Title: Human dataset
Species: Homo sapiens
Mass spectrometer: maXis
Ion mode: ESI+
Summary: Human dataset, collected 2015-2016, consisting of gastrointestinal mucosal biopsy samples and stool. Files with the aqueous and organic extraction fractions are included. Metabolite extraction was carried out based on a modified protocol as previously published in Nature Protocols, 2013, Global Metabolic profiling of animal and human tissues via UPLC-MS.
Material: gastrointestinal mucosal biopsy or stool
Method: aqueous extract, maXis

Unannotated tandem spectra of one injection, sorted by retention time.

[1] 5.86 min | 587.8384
mz,intensity
133.085,999
177.111,551
102.067,416
144.076,352
166.089,303
124.080,272
146.092,199
221.138,163
168.107,138
210.115,128
188.104,116
232.128,110
155.098,108
199.094,98
134.089,96
437.235,75
525.286,73
265.162,71
419.226,66
182.056,64
393.213,63
569.309,63
558.018,62
160.044,60
196.086,60
174.071,59
151.060,54
481.261,53
178.116,53
137.063,52
199.124,51
111.072,50
139.050,49
131.067,47
175.095,47
190.121,47

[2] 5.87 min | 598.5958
mz,intensity
133.085,999
177.111,787
144.076,680
166.089,502
124.080,390
102.067,287
188.103,262
210.115,242
221.137,234
146.092,191
160.044,166
155.098,153
138.032,148
254.141,130
481.259,128
437.233,117
147.035,114
151.058,107
569.313,102
168.108,96
182.059,94
525.284,94
175.093,90
131.059,87
178.114,86
375.201,79
232.128,78
262.126,78
134.088,76
137.061,75
276.155,73
190.119,73
463.251,71
174.070,71

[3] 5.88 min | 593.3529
mz,intensity
133.086,999
177.111,707
102.067,391
124.080,373
144.076,323
166.088,302
155.098,284
146.094,279
188.102,185
221.136,137
210.115,108
349.181,96
437.236,94
569.310,92
481.259,92
175.096,89
168.107,89
190.117,83
232.127,77
393.210,72
134.090,68
138.033,67
199.125,66
182.058,63
174.071,62
117.092,57
199.096,57
115.075,56
525.283,55
131.067,53
160.047,52
205.013,51
353.216,50
276.152,48
178.116,47
435.222,47

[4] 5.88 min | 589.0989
mz,intensity
133.086,999
102.067,496
177.111,433
146.093,295
124.081,267
144.076,192
155.099,164
168.109,89
221.137,87
134.089,76
117.090,74
166.088,67
188.101,61
199.125,61
175.094,53
131.068,51
111.072,51
159.100,45
138.032,43
232.135,43
349.180,41
437.236,36
178.116,35
481.260,35
182.057,35
210.114,33
179.118,31
265.164,31
235.791,30
115.074,28
196.085,28
393.211,28
569.302,26
283.176,26
137.063,26
243.117,25

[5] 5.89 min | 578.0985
mz,intensity
133.086,999
102.068,465
124.079,414
177.111,366
146.093,311
131.070,140
168.108,137
144.077,126
178.117,124
166.087,121
221.134,118
569.310,117
155.099,113
117.091,81
219.111,79
147.097,75
331.172,72
201.116,72
159.103,71
190.118,71
175.098,70
188.102,70
199.123,69
525.291,66
283.174,61
113.060,59
134.088,58
482.329,56
265.162,55
481.270,55
103.042,52
151.060,52
576.598,51
393.202,50
152.059,49
167.095,49

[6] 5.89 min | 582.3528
mz,intensity
133.086,999
124.080,476
102.067,339
177.112,335
144.076,291
221.136,280
188.102,176
155.100,167
146.093,157
166.090,140
129.102,137
569.316,134
134.090,130
139.053,128
175.092,128
131.070,115
190.119,106
196.079,106
199.131,104
287.150,102
117.089,100
219.118,94
151.056,92
309.210,92
111.072,88
232.132,86
481.254,86
393.216,80
138.033,80
210.112,77
201.114,74
419.225,72
463.198,69
525.284,68
277.100,67
235.088,66

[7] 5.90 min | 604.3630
mz,intensity
133.086,999
177.111,707
102.067,530
144.077,330
124.080,314
146.093,293
166.090,244
155.098,208
221.137,182
190.119,129
175.094,113
168.108,102
134.089,101
138.032,94
481.260,92
188.102,84
131.069,82
210.114,81
569.315,79
437.234,75
178.114,71
375.196,70
254.139,69
199.128,69
393.209,64
525.284,63
160.045,62
349.182,53
265.162,53
174.071,52
232.131,50
303.138,49
199.094,48
147.037,47
526.291,47
219.119,46

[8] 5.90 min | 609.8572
mz,intensity
133.085,999
177.111,654
144.076,466
124.080,326
102.067,287
166.088,251
146.094,242
188.102,207
221.138,198
155.098,146
178.115,109
437.236,104
210.115,81
265.163,81
134.088,79
199.123,74
481.260,71
168.105,71
525.287,71
349.183,70
175.093,67
117.090,67
393.208,60
287.146,59
137.062,58
138.032,56
160.047,56
261.128,55
569.314,54
149.082,53
196.085,50
111.074,49
115.074,48
167.092,46
232.129,45
435.216,44

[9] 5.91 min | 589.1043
mz,intensity
133.085,999
102.067,775
177.112,757
124.079,619
146.093,240
155.100,203
134.090,174
175.095,168
178.116,157
117.091,148
221.137,134
144.075,119
160.042,119
113.059,113
168.109,113
558.008,104
188.104,102
199.127,102
159.099,98
182.059,94
131.073,82
251.081,80
331.170,79
166.091,75
115.074,74
174.072,73
233.063,68
111.075,67
202.112,63
569.311,62
161.117,59
159.053,58
138.033,57
586.046,57
481.257,57
582.863,56

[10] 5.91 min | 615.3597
mz,intensity
133.086,999
177.111,824
144.076,490
124.080,356
102.067,299
166.089,292
146.092,265
155.098,232
221.137,221
188.102,172
210.115,143
168.105,138
131.069,134
160.045,126
232.128,121
393.206,108
481.255,97
178.114,94
175.091,92
613.341,90
134.089,80
265.162,79
525.284,73
309.193,70
569.316,67
349.180,66
138.031,64
137.062,63
190.119,63
152.060,57
204.073,56
419.229,55
117.090,51
243.117,49
174.071,49
182.057,49

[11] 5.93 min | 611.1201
mz,intensity
133.086,999
102.068,456
177.113,417
124.080,329
146.093,247
155.098,185
144.077,114
221.139,103
113.059,72
166.091,68
188.103,67
168.107,61
117.090,61
134.088,58
111.072,56
175.096,47
131.071,44
199.126,38
178.114,38
152.062,35
174.071,35
265.165,34
159.101,34
569.320,31
139.050,27
182.057,27
201.112,26
203.104,20
232.128,20
210.121,19
437.238,19
233.070,18
125.088,18
438.235,17
595.331,17
115.076,17

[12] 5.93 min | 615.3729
mz,intensity
133.086,999
177.112,679
102.068,432
146.094,372
124.081,363
155.098,257
144.076,248
166.090,198
221.138,152
188.101,93
190.118,92
131.071,90
134.088,84
168.107,83
437.235,70
210.116,68
199.123,66
481.263,62
178.115,61
305.158,61
569.310,60
283.176,56
113.060,55
349.182,54
219.122,53
117.090,51
393.214,51
122.068,49
152.059,46
525.290,44
613.341,40
175.097,39
160.044,38
159.102,37
199.098,37
254.139,35

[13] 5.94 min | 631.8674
mz,intensity
133.086,999
177.112,874
144.077,598
166.090,500
188.103,422
102.068,411
124.080,332
146.093,259
221.139,248
210.118,159
155.100,152
168.107,134
199.129,109
137.062,107
349.183,106
134.090,100
232.128,100
481.262,98
204.073,95
138.032,93
178.115,92
569.310,88
122.065,84
190.119,81
331.171,81
437.237,80
265.165,78
152.058,76
525.287,76
117.090,76
254.142,76
393.209,66
287.145,60
391.194,55

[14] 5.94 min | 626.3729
mz,intensity
133.086,999
623.033,511
177.112,480
102.067,418
124.081,376
144.077,343
146.094,306
624.037,196
166.090,172
188.103,135
221.138,126
155.100,121
168.107,112
541.011,106
131.070,79
437.234,75
134.090,75
175.096,73
525.289,72
190.120,65
117.091,56
199.127,56
160.045,55
111.073,53
569.316,52
393.211,49
349.183,48
178.116,47
147.037,46
481.260,46
613.345,43
540.015,41
152.059,40
559.015,40
219.121,38
138.032,37

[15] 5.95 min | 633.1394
mz,intensity
133.088,999
177.114,673
124.082,543
102.069,505
146.096,307
144.079,225
155.101,213
166.092,190
188.106,107
168.109,105
221.141,104
131.072,78
175.097,77
210.119,72
117.094,68
113.063,60
178.118,58
265.169,54
134.091,51
437.243,50
190.122,48
525.297,47
115.078,43
232.131,40
138.035,39
393.215,38
254.145,36
159.102,35
349.192,34
196.088,33
152.062,33
287.149,32
111.073,32
137.065,31
199.128,31
160.047,30

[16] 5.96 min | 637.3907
mz,intensity
133.088,999
177.115,693
124.082,458
102.069,339
144.079,318
146.096,296
166.092,260
221.141,189
155.101,162
188.106,150
168.110,99
190.123,93
393.215,80
134.091,75
175.098,74
210.118,72
178.119,58
138.033,58
151.061,57
349.190,56
265.167,52
613.354,51
232.131,48
569.321,48
309.194,46
131.072,44
481.265,44
160.046,43
525.297,42
182.060,39
139.056,38
551.312,37
204.074,37
437.245,37
254.143,36
137.064,35

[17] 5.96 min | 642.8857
mz,intensity
133.088,999
177.115,710
124.083,395
144.079,370
166.092,340
102.069,318
146.096,309
188.106,240
221.141,232
155.101,187
134.091,117
190.123,101
168.109,98
265.168,89
210.118,84
232.132,80
117.092,74
175.097,74
437.241,74
199.128,72
115.078,69
178.118,67
174.075,65
525.296,64
481.270,61
138.035,59
613.349,58
375.203,53
393.218,52
151.060,51
639.372,51
254.145,50
160.049,48
569.318,48
137.064,47
349.186,46

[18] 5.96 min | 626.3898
mz,intensity
623.042,999
133.088,485
177.115,424
624.044,355
102.069,255
124.084,218
146.096,159
144.079,116
168.110,105
221.141,103
541.016,100
166.092,99
540.018,67
155.102,58
478.000,57
265.167,55
175.097,51
622.036,50
525.300,49
542.024,47
188.105,46
305.166,46
393.216,43
613.354,41
477.009,41
559.026,40
190.121,39
199.130,39
569.330,37
117.092,37
289.948,36
160.043,36
435.227,35
482.281,35
456.993,34
478.998,34

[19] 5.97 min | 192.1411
mz,intensity
119.051,999
91.055,495
192.141,214
118.067,135
92.058,86
120.054,82
135.046,53
82.054,36
150.931,36
150.163,35
121.062,35
131.068,35
148.081,33
117.073,32
105.000,31
107.049,31
52.022,30
75.916,30
109.064,29
131.929,29
149.964,28
176.108,28
103.883,28
165.119,27
100.964,26
178.857,26
117.056,26
50.975,26
114.941,25
103.956,24
136.937,24
169.966,24

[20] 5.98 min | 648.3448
mz,intensity
133.077,999
177.099,670
102.060,412
124.072,352
144.067,303
146.083,214
166.078,193
155.087,167
221.123,124
168.093,123
188.088,110
131.061,74
437.203,69
199.111,69
210.100,64
175.082,64
138.022,61
178.102,55
134.081,54
190.106,54
117.083,52
232.112,50
393.181,48
375.172,47
265.144,45
481.224,42
174.060,39
160.033,39
349.158,39
525.248,39
287.125,38
199.079,37
463.215,34
204.054,32
147.026,32
182.045,31

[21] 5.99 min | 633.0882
mz,intensity
133.076,999
102.060,463
177.099,398
124.071,313
155.088,266
146.082,223
131.059,132
166.077,126
210.099,121
221.122,118
144.068,112
175.082,102
134.080,88
168.095,80
178.102,64
159.089,59
481.220,56
265.146,54
188.090,53
239.132,53
117.083,52
113.049,44
437.207,41
143.056,41
122.053,38
177.133,38
566.962,38
298.146,36
567.253,36
103.062,36
111.065,36
219.112,35
199.115,35
243.103,32
349.155,32
309.164,31

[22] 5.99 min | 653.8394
mz,intensity
133.076,999
177.099,493
124.072,391
102.060,338
146.083,273
155.088,218
144.067,126
166.077,119
221.121,107
188.090,96
168.095,77
131.059,65
175.082,65
134.080,51
210.101,46
199.110,44
117.082,42
178.103,41
159.090,39
111.065,33
196.070,33
113.052,32
190.105,32
525.247,32
265.145,29
569.280,29
115.068,28
309.167,28
232.112,26
437.204,26
393.180,25
199.079,23
481.225,21
327.174,20
222.128,19
613.295,19

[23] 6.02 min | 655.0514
mz,intensity
133.066,999
102.052,548
177.086,527
124.062,382
146.072,236
155.076,155
221.105,113
134.069,99
144.056,95
168.080,75
115.059,71
166.066,68
113.044,62
175.071,57
188.077,53
178.089,47
111.057,47
131.051,44
159.078,42
265.125,41
89.044,39
117.072,37
190.092,28
199.095,26
174.045,26
415.191,25
349.130,24
199.072,24
201.081,21
233.037,20
240.116,20
147.010,20
135.078,19
254.104,19
157.061,19
144.996,18

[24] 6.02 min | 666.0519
mz,intensity
133.066,999
177.086,677
102.053,417
124.063,382
146.072,314
155.076,228
221.106,139
168.082,99
144.056,94
166.065,81
134.070,74
175.070,65
117.073,62
178.090,58
131.050,56
111.057,53
199.095,51
113.043,51
159.078,40
190.091,38
309.144,38
219.090,33
188.076,32
115.057,29
283.131,27
176.074,26
210.085,24
232.095,23
525.213,22
201.084,22
89.047,21
120.064,21
265.127,21
138.012,21
437.168,20
196.055,20

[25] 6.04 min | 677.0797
mz,intensity
133.070,999
102.055,485
177.091,483
124.066,425
146.077,292
155.080,178
221.112,109
166.070,92
168.088,87
117.077,74
144.060,71
131.055,62
188.081,59
175.076,58
134.072,54
111.060,46
115.061,46
113.046,45
178.094,43
159.084,39
199.102,38
157.067,36
265.133,26
219.096,25
152.042,24
437.187,22
210.094,22
283.142,21
481.203,21
135.076,19
415.206,19
190.099,18
222.115,17
525.226,17
138.019,16
123.058,16

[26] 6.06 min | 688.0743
mz,intensity
133.068,999
177.089,538
102.054,491
124.064,384
146.074,283
155.078,192
168.084,102
221.109,82
144.057,74
134.070,63
117.075,60
131.053,56
199.097,55
175.074,54
166.067,52
111.058,48
159.079,46
188.077,46
178.091,46
190.093,39
113.044,38
265.129,33
115.060,28
481.196,23
243.116,22
210.088,19
204.046,18
137.044,18
125.067,17
157.064,17
239.116,16
613.256,15
89.048,15
120.061,15
138.013,15
182.034,14

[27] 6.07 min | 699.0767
mz,intensity
133.068,999
177.088,639
124.064,416
102.054,407
146.074,306
155.078,232
221.108,116
144.057,99
175.072,86
166.067,80
168.085,77
131.053,69
117.075,65
188.078,65
134.071,56
178.091,48
199.097,41
113.044,39
265.130,35
219.092,34
525.218,31
159.080,31
210.088,29
111.059,28
115.060,25
161.096,24
190.094,23
89.048,19
232.098,19
174.047,18
157.063,17
203.100,15
182.035,15
437.176,15
569.238,15
196.060,14

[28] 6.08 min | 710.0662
mz,intensity
133.065,999
177.084,550
124.061,413
102.052,368
146.071,268
155.074,166
144.054,113
221.103,108
166.063,102
168.080,99
175.068,70
199.093,69
131.048,61
134.068,61
117.072,53
178.087,51
265.123,44
188.073,40
190.090,40
113.041,36
210.082,35
159.076,30
219.089,28
111.055,27
115.057,23
157.062,23
232.091,21
137.041,20
254.100,19
309.143,19
481.186,18
182.032,17
138.010,17
569.223,16
174.045,16
287.099,15

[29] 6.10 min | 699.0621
mz,intensity
133.064,999
177.084,562
124.061,449
102.051,429
155.074,319
146.070,312
144.054,140
221.103,125
131.049,122
166.063,98
168.079,84
134.068,80
210.082,78
199.094,76
159.077,72
190.089,69
175.068,60
265.122,58
117.072,52
178.088,52
115.056,44
160.020,44
254.098,38
481.189,38
157.058,37
349.128,36
437.162,33
188.071,33
111.056,32
89.045,32
161.089,31
147.017,29
193.077,28
371.161,28
266.126,27
114.042,26

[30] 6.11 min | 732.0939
mz,intensity
133.068,999
177.089,522
124.064,365
102.054,336
146.074,250
155.078,177
221.110,133
144.057,111
166.067,89
168.084,87
199.098,63
175.073,53
134.071,53
117.076,52
131.052,50
188.078,49
178.092,45
190.095,45
113.045,37
115.060,31
265.130,31
111.057,30
210.088,29
219.093,29
159.081,27
232.098,26
138.015,22
254.107,20
222.110,18
569.237,17
481.195,16
161.096,16
201.085,16
309.149,16
157.065,16
243.116,15

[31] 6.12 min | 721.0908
mz,intensity
133.068,999
177.088,628
102.054,501
124.064,431
146.074,272
155.078,200
221.108,121
168.084,81
144.058,80
166.068,80
175.072,66
134.072,66
117.074,64
131.052,60
199.098,58
159.081,55
265.129,54
111.058,41
188.079,41
190.095,38
113.045,37
178.092,28
161.098,26
309.147,23
135.081,20
212.104,20
201.086,19
222.112,18
219.095,17
146.053,17
239.116,16
115.060,16
232.099,16
569.238,14
156.079,14
160.024,13

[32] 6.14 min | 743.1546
mz,intensity
133.078,999
177.102,607
102.062,440
124.073,419
146.085,315
155.089,213
168.096,141
221.125,120
144.068,106
166.079,87
175.086,80
117.084,71
134.081,68
199.113,67
131.062,63
188.091,57
178.104,54
159.092,51
190.109,47
113.053,44
111.065,39
210.103,36
265.147,33
219.109,31
157.075,24
115.068,23
243.136,22
138.025,22
174.063,22
393.186,19
160.035,18
89.054,18
161.107,17
254.128,16
199.082,15
309.173,15

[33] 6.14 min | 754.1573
mz,intensity
133.078,999
177.101,641
102.061,402
124.073,379
146.085,312
155.090,215
221.125,174
144.068,125
168.096,120
166.079,117
188.091,83
175.085,78
131.062,73
199.112,64
134.082,60
117.084,53
178.104,51
265.148,51
113.054,45
210.104,43
190.109,40
159.091,32
161.107,31
309.171,31
232.116,30
111.066,28
254.127,22
138.023,22
243.135,21
393.186,20
160.035,20
157.076,20
203.115,19
243.107,19
115.069,19
201.100,18

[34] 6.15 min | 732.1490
mz,intensity
133.077,999
124.072,543
177.100,429
102.061,361
155.089,335
146.085,275
221.123,156
168.097,125
175.086,103
144.068,95
117.084,76
199.114,72
115.067,65
131.060,65
166.081,59
210.102,52
113.055,51
188.091,44
159.089,44
190.113,41
111.067,37
219.115,37
243.105,37
135.091,36
134.081,36
226.070,32
193.097,30
178.106,30
196.076,29
120.075,29
103.064,28
142.082,27
265.147,27
89.054,26
218.097,26
309.170,26

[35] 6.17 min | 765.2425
mz,intensity
133.091,999
177.119,522
124.085,417
102.072,413
146.099,308
155.105,183
221.146,146
168.113,81
166.097,80
175.102,75
144.082,73
199.133,69
113.064,63
131.075,59
134.094,59
117.095,58
188.110,52
115.080,46
178.123,43
265.175,40
111.078,34
190.126,33
219.131,31
159.108,29
309.203,27
210.125,26
212.141,25
182.066,24
161.124,22
157.091,21
89.063,20
201.119,17
254.152,16
189.771,16
222.149,15
151.065,15

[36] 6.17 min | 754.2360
mz,intensity
133.091,999
177.119,514
102.071,477
124.085,460
146.099,340
155.105,262
221.146,143
168.113,125
144.082,108
166.096,106
134.094,92
131.074,78
117.096,77
175.104,75
199.133,74
113.064,66
115.080,66
178.121,53
265.173,39
204.083,37
159.108,34
111.078,31
190.128,30
164.110,29
188.109,29
331.188,28
89.066,26
210.124,26
137.070,24
569.333,24
157.091,23
151.064,23
125.088,22
219.133,21
232.140,20
135.108,19

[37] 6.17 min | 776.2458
mz,intensity
133.091,999
177.119,650
124.085,409
102.071,371
146.099,307
155.105,186
221.147,151
144.082,129
168.113,106
166.097,78
175.102,76
199.132,73
117.095,66
178.121,62
188.110,59
134.095,58
131.075,55
113.064,42
159.108,39
210.124,35
265.174,35
111.077,31
190.128,30
219.130,28
115.079,26
232.138,25
309.200,22
196.093,20
353.233,19
161.124,18
137.069,18
245.148,17
243.162,17
89.063,17
212.141,16
201.119,16

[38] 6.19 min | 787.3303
mz,intensity
133.104,999
177.136,700
102.081,423
124.097,415
146.113,265
155.120,201
221.168,148
168.129,117
144.095,88
166.112,84
175.119,78
199.152,72
131.087,70
134.106,66
117.106,60
190.146,53
188.127,47
178.139,44
113.075,42
265.200,41
159.122,38
111.088,32
243.183,27
219.152,27
210.144,23
115.091,22
212.160,22
309.232,21
157.106,20
137.081,19
254.174,17
283.211,17
201.138,16
222.171,16
415.311,15
174.096,15

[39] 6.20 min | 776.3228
mz,intensity
133.104,999
177.136,487
124.097,390
102.081,383
146.113,281
155.119,195
221.169,115
168.129,96
175.120,91
144.097,84
117.106,81
166.112,63
199.151,55
131.087,53
178.139,53
188.128,51
111.087,43
159.123,39
265.199,36
113.075,34
134.107,32
190.143,29
210.143,28
309.230,27
243.182,27
222.171,23
219.152,22
223.184,22
161.139,22
164.126,22
232.160,21
89.073,21
137.080,20
196.114,20
182.082,19
157.106,18

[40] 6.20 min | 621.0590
mz,intensity
133.104,999
102.081,521
177.136,518
540.078,463
124.097,419
146.112,294
155.119,188
478.053,184
558.091,165
476.056,119
394.022,107
456.049,98
221.169,89
541.081,73
131.087,68
168.128,68
331.998,63
414.032,60
416.027,59
117.107,59
175.119,53
111.088,52
134.108,50
199.151,49
178.139,46
159.121,39
289.981,38
352.009,37
144.095,34
166.111,32
309.991,32
290.967,29
374.013,29
458.047,28
287.986,27
89.072,27
